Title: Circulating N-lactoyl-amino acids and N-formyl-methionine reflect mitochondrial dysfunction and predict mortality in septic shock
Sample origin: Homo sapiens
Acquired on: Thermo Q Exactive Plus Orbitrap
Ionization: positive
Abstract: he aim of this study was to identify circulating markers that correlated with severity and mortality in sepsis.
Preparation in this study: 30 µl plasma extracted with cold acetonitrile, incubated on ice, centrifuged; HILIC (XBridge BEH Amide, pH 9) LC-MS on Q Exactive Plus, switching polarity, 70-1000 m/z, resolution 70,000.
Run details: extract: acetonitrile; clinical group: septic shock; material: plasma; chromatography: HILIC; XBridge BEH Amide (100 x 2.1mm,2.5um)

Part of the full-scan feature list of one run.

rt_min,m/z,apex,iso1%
2.79,559.154,1.5e5,-
2.79,258.096,1.4e5,-
2.79,167.074,1.3e5,-
2.79,212.103,1.0e5,-
2.79,472.303,7.1e4,-
2.81,647.974,1.2e6,23
2.81,537.172,9.7e5,-
2.81,271.165,7.6e5,18
2.81,360.274,4.5e5,22
2.81,560.115,2.0e5,-
2.81,248.168,1.8e5,-
2.81,236.114,1.4e5,-
2.81,783.272,1.3e5,-
2.81,204.134,1.2e5,-
2.81,154.098,1.2e5,-
2.81,294.150,1.2e5,-
2.81,207.090,1.1e5,-
2.81,236.122,9.4e4,-
2.81,805.254,9.2e4,-
2.81,247.083,8.5e4,-
2.81,201.135,7.5e4,-
2.81,575.127,6.4e4,-
2.83,247.098,5.7e5,-
2.83,512.322,3.8e5,30
2.83,174.087,2.7e5,13
2.83,256.300,1.9e5,-
2.83,85.028,1.5e5,-
2.83,205.087,8.4e4,-
2.83,301.253,8.1e4,-
2.85,118.065,4.4e5,-
2.85,105.066,1.6e5,-
2.85,132.987,1.3e5,-
2.85,247.237,1.2e5,-
2.85,198.062,9.9e4,-
2.85,100.039,8.6e4,-
2.85,248.097,7.7e4,-
2.85,202.086,6.7e4,-
2.85,262.143,6.2e4,-
2.87,161.092,1.2e6,7
2.87,170.060,4.3e5,-
2.87,146.060,3.8e5,-
2.87,115.050,2.2e5,-
2.87,101.071,2.2e5,-
2.87,199.048,1.5e5,-
2.87,119.082,1.1e5,-
2.87,230.082,9.9e4,-
2.89,247.125,2.6e5,-
2.89,247.154,8.3e4,-
2.89,206.150,8.0e4,-
2.89,158.084,7.7e4,-
2.89,208.097,7.3e4,-
2.91,187.087,4.7e5,13
2.91,125.071,2.2e5,-
2.91,479.229,2.1e5,-
2.91,290.114,1.2e5,-
2.91,247.150,1.0e5,-
2.91,247.064,1.0e5,-
2.91,315.134,9.7e4,-
2.91,429.175,9.5e4,-
2.91,286.015,8.7e4,-
2.91,310.116,6.4e4,-
2.93,115.054,1.2e5,-
2.93,143.073,9.5e4,-
2.93,97.040,6.6e4,-
2.93,171.063,6.3e4,-
2.95,248.059,1.4e6,11
2.95,137.071,9.2e5,10
2.95,122.081,8.1e5,5
2.95,293.147,7.6e5,-
2.95,248.105,7.2e5,-
2.95,118.065,5.3e5,10
2.95,132.081,5.2e5,9
2.95,146.060,4.7e5,-
2.95,166.072,3.5e5,-
2.95,86.060,3.5e5,-
2.95,150.091,3.2e5,-
2.95,281.147,3.0e5,14
2.95,334.124,2.7e5,-
2.95,117.057,2.5e5,-
2.95,259.165,2.3e5,-
2.95,303.095,2.2e5,-
2.95,144.081,1.8e5,-
2.95,409.147,1.7e5,-
2.95,531.164,1.6e5,34
2.95,170.092,1.6e5,-
2.95,281.113,1.5e5,-
2.95,142.065,1.2e5,-
2.95,516.141,1.2e5,-
2.95,176.043,7.9e4,-
2.95,160.076,7.6e4,-
2.95,194.085,7.0e4,-
2.95,139.988,6.7e4,-
2.95,182.129,6.3e4,-
2.95,246.153,6.3e4,-
2.97,283.104,1.4e6,12
2.97,583.255,1.3e6,35
2.97,324.059,9.3e5,12
2.97,321.059,8.8e5,12
2.97,112.051,6.0e5,-
2.97,270.041,5.0e5,10
2.97,551.186,4.3e5,29
2.97,168.102,4.1e5,12
2.97,195.077,2.8e5,-
2.97,245.092,2.8e5,-
2.97,270.087,2.7e5,-
2.97,279.157,2.0e5,-
2.97,359.124,1.9e5,-
2.97,554.186,1.9e5,31
2.97,197.084,1.9e5,-
2.97,522.077,1.6e5,-
2.97,100.112,1.6e5,-
2.97,187.063,1.5e5,-
2.97,202.144,1.4e5,-
2.97,370.064,1.4e5,-
2.97,278.150,1.4e5,-
2.97,503.298,1.1e5,-
2.97,386.124,1.0e5,-
2.97,590.182,9.1e4,-
2.97,215.070,9.1e4,-
2.97,288.087,8.8e4,-
2.97,304.056,8.1e4,-
2.97,173.043,7.9e4,-
2.97,187.108,7.4e4,-
2.97,480.232,7.4e4,-
2.97,356.106,6.9e4,-
2.97,359.102,6.8e4,-
2.97,179.074,6.6e4,-
2.97,346.112,6.5e4,-
2.97,430.162,6.2e4,-
2.99,200.997,1.6e5,-
2.99,486.130,1.0e5,-
3.01,144.077,1.1e5,-
3.01,141.139,1.0e5,-
3.01,157.975,8.5e4,-
3.01,533.272,8.1e4,-
3.03,279.132,1.2e6,13
3.03,246.109,7.2e5,-
3.03,202.180,3.9e5,12
3.03,136.062,2.1e5,-
3.03,295.105,2.0e5,-
3.03,280.115,1.7e5,-
3.03,528.317,1.7e5,25
3.03,121.065,1.3e5,-
3.03,464.148,1.3e5,-
3.03,649.989,1.2e5,-
3.03,145.076,1.1e5,-
3.03,110.071,1.1e5,-
3.03,443.105,9.7e4,-
3.03,299.237,9.6e4,-
3.03,587.182,9.1e4,-
3.05,218.048,9.8e5,9
3.05,156.077,4.1e5,-
3.05,341.157,2.4e5,12
3.05,308.184,6.6e4,-
3.07,199.001,4.5e5,-
3.07,405.128,1.6e5,-
3.07,269.126,8.2e4,-
3.07,201.022,6.8e4,-
3.09,305.197,2.8e5,20
3.09,415.134,1.9e5,23
3.09,174.103,1.1e5,-
3.11,175.002,6.1e5,-
3.11,104.992,1.4e5,-
3.13,226.069,2.2e5,-
3.13,126.066,8.2e4,-
3.13,98.060,6.9e4,-
3.15,190.050,9.0e5,10
3.15,138.055,5.7e5,-
3.15,182.104,4.5e5,-
3.15,407.131,4.4e5,24
3.15,313.085,3.9e5,9
3.15,138.043,3.9e5,-
3.15,186.076,3.8e5,-
3.15,180.066,3.4e5,9
3.15,105.034,3.0e5,-
3.15,399.162,2.3e5,-
3.15,285.076,2.0e5,-
3.15,273.084,1.5e5,-
3.15,325.017,1.5e5,-
3.15,283.129,1.3e5,-
3.15,262.012,1.3e5,-
3.15,315.203,1.2e5,-
3.15,337.142,1.1e5,-
3.15,110.035,8.8e4,-
3.15,238.094,7.4e4,-
3.15,96.044,6.9e4,-
3.15,218.113,6.9e4,-
3.17,388.196,7.2e5,24
3.17,396.163,6.9e5,-
3.17,245.077,5.7e5,-
3.17,80.948,5.5e5,-
3.17,308.070,3.1e5,-
3.17,120.044,2.8e5,-
3.17,402.176,2.4e5,-
3.17,384.224,2.2e5,-
3.17,82.945,2.1e5,-
3.17,426.144,1.9e5,-
3.17,96.922,1.8e5,-
3.17,158.118,1.8e5,-
3.17,267.059,1.6e5,-
3.17,355.079,1.4e5,-
3.17,506.159,1.2e5,-
3.17,303.087,1.2e5,-
3.17,159.077,1.1e5,-
3.17,168.066,9.9e4,-
3.17,372.224,8.8e4,-
3.17,478.197,7.6e4,-
3.17,180.102,7.6e4,-
3.17,111.092,7.2e4,-
3.17,372.201,6.7e4,-
3.17,530.104,6.2e4,-
3.19,370.172,1.2e6,-
3.19,370.208,5.2e5,-
3.19,360.202,2.5e5,-
3.19,193.163,2.3e5,-
3.19,236.114,1.3e5,-
3.19,489.937,1.2e5,-
3.19,426.321,8.9e4,-
3.21,284.185,9.0e5,13
3.21,274.201,4.6e5,18
3.21,759.287,1.5e5,63
3.21,484.290,1.4e5,-
3.21,252.123,1.1e5,-
3.21,233.128,1.0e5,-
3.23,172.119,1.3e6,-
3.23,249.107,1.1e6,-
3.23,339.141,9.5e5,16
3.23,258.108,3.8e5,-
3.23,152.022,3.0e5,-
3.23,86.071,2.9e5,-
3.23,498.208,1.6e5,-
3.23,155.093,1.5e5,-
3.23,394.172,1.2e5,-
3.25,371.166,8.4e5,23
3.25,213.134,7.0e5,-
3.25,226.082,4.8e5,-
3.25,302.196,4.2e5,26
3.25,396.187,8.0e4,-
3.27,209.117,8.4e5,15
3.27,112.051,8.1e5,-
3.27,114.733,5.7e5,-
3.27,113.405,5.6e5,-
3.27,86.071,3.7e5,-
3.27,179.107,2.0e5,-
3.27,358.208,1.5e5,-
3.27,153.058,1.3e5,-
3.27,71.048,1.1e5,-
3.29,114.049,6.0e5,-
3.29,114.105,4.3e5,-
3.29,114.148,3.9e5,-
3.29,114.087,3.6e5,-
3.29,227.110,3.5e5,-
3.29,99.043,2.3e5,-
3.29,92.037,1.1e5,-
3.30,191.107,7.6e5,-
3.30,385.149,7.0e5,22
3.30,114.085,5.1e5,-
3.30,114.044,4.1e5,-
3.30,279.131,4.0e5,-
3.30,330.227,3.5e5,-
3.30,200.074,2.6e5,-
3.30,285.083,2.1e5,-
3.30,475.171,9.7e4,-
3.30,168.113,9.4e4,-
3.30,102.066,7.2e4,-
3.32,114.108,1.0e6,-
3.32,288.130,3.7e5,-
3.32,425.189,2.7e5,-
3.32,356.193,1.7e5,-
3.32,79.228,6.7e4,-
3.34,114.056,2.8e5,-
3.34,369.154,1.5e5,-
3.34,153.040,1.5e5,-
3.36,342.227,8.6e4,-
3.38,175.071,7.2e5,-
3.38,272.186,2.1e5,-
3.38,328.212,2.1e5,-
3.38,167.045,1.2e5,-
3.38,372.201,1.2e5,-
3.38,79.006,8.9e4,-
3.40,180.088,5.5e5,10
3.40,157.061,2.7e5,-
3.40,177.087,1.2e5,-
3.42,229.082,4.6e5,-
3.42,133.050,2.5e5,-
3.42,211.071,1.9e5,-
3.42,299.237,1.6e5,-
3.42,285.123,1.5e5,-
3.42,142.086,1.5e5,-
3.42,97.028,1.3e5,-
3.42,122.096,1.3e5,-
3.42,251.048,1.0e5,-
3.42,114.128,8.1e4,-
3.42,426.321,7.7e4,-
3.42,378.177,7.5e4,-
3.42,220.137,7.2e4,-
3.44,181.061,7.9e5,9
3.44,251.103,3.5e5,13
3.44,124.087,3.4e5,-
3.44,280.140,3.0e5,-
3.44,367.223,2.0e5,-
3.44,160.133,2.0e5,-
3.44,111.055,1.5e5,-
3.44,121.040,1.5e5,-
3.44,79.450,1.2e5,-
3.44,585.271,1.1e5,34
3.44,175.054,1.1e5,-
3.44,318.227,1.0e5,-
3.44,152.057,1.0e5,-
3.44,230.114,9.7e4,-
3.44,201.087,8.4e4,-
3.44,159.051,8.4e4,-
3.44,83.086,7.7e4,-
3.44,402.285,7.4e4,-
3.44,269.150,6.9e4,-
3.44,445.595,6.6e4,-
3.46,139.050,5.5e5,7
3.46,125.164,4.6e5,-
3.46,116.107,3.8e5,-
3.46,127.073,2.1e5,-
3.46,179.147,1.4e5,-
3.46,122.024,1.2e5,-
3.46,250.038,8.0e4,-
3.46,245.092,6.2e4,-
3.48,206.102,6.6e4,-
3.51,91.054,3.7e5,-
3.51,263.103,3.3e5,16
3.51,259.093,1.9e5,-
3.51,232.028,1.5e5,-
3.51,282.156,1.2e5,-
3.51,120.011,1.1e5,-
3.51,224.128,1.0e5,-
3.51,586.743,8.6e4,-
3.53,102.128,2.1e5,-
3.53,110.071,7.2e4,-
3.55,163.042,1.2e6,7
3.55,126.066,5.7e5,-
3.55,150.113,5.5e5,-
3.55,603.293,3.2e5,26
3.55,133.032,2.7e5,-
3.55,154.072,2.2e5,-
3.55,142.123,1.9e5,-
3.55,621.303,1.8e5,-
3.55,285.027,8.6e4,-
3.55,638.330,7.8e4,-
3.55,416.316,7.4e4,-
3.55,99.044,6.5e4,-
3.57,298.115,4.3e5,11
3.57,174.113,4.1e5,9
3.57,156.102,1.3e5,-
3.57,292.699,1.1e5,31
3.57,432.202,1.0e5,-
3.57,207.049,8.5e4,-
3.57,581.309,6.8e4,-
3.59,244.093,7.2e5,9
3.59,95.024,1.9e5,-
3.59,229.191,1.6e5,-
3.59,328.142,1.4e5,-
3.59,579.293,1.2e5,-
3.59,597.303,7.1e4,-
3.59,167.091,6.9e4,-
3.61,227.175,1.2e6,12
3.61,259.104,6.7e5,11
3.61,182.067,6.0e5,5
3.61,705.840,3.7e5,14
3.61,192.069,2.4e5,-
3.61,245.113,1.8e5,-
3.61,216.098,1.5e5,-
3.61,169.134,1.3e5,-
3.61,174.087,1.3e5,-
3.61,483.234,1.3e5,-
3.61,206.045,1.2e5,-
3.61,197.129,1.2e5,-
3.61,110.035,1.2e5,-
3.61,150.058,1.1e5,-
3.61,127.075,1.1e5,-
3.61,88.063,9.3e4,-
3.61,213.081,8.2e4,-
3.61,548.234,7.9e4,-
3.61,127.061,7.6e4,-
3.63,83.049,1.8e5,-
3.63,177.127,1.1e5,-
3.63,321.181,1.1e5,-
3.63,81.034,6.7e4,-
3.65,84.044,1.2e6,-
3.65,118.123,5.7e5,-
3.65,147.065,4.1e5,-
3.65,193.122,2.8e5,-
3.65,414.300,2.5e5,-
3.65,129.055,2.1e5,-
3.65,458.347,2.1e5,-
3.65,369.154,2.1e5,-
3.65,386.199,2.0e5,-
3.65,597.364,1.9e5,43
3.65,199.083,1.7e5,-
3.65,158.081,1.4e5,-
3.65,111.044,1.4e5,-
3.65,235.130,1.3e5,-
3.65,509.335,1.3e5,-
3.65,107.049,1.1e5,-
